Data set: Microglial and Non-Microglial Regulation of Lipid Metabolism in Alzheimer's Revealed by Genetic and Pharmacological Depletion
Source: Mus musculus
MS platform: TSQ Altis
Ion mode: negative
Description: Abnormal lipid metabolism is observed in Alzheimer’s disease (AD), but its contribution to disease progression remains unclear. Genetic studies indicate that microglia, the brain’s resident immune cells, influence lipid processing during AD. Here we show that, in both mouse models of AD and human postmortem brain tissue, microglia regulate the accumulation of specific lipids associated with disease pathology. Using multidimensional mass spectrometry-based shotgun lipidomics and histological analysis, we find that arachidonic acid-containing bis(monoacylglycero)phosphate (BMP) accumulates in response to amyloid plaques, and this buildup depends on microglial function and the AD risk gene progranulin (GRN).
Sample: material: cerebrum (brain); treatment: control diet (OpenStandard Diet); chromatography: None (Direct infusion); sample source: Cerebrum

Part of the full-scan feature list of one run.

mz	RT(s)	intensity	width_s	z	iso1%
911.8	52	2.0e4	8	-	-
930.1	52	1.4e4	6	-	-
766.6	53	1.1e6	7	1	41
791.6	53	9.7e5	6	-	-
920.7	53	3.2e4	6	-	-
960.9	53	1.9e4	11	-	-
982.7	53	1.8e4	10	-	-
762.6	54	4.0e5	6	-	-
755.6	54	7.2e4	6	-	-
942.2	54	2.6e4	7	-	-
964.0	54	1.6e4	10	-	-
944.8	55	2.8e4	4	-	-
660.9	55	2.3e4	4	-	-
935.4	55	3.5e4	5	-	-
916.3	55	3.4e4	10	-	-
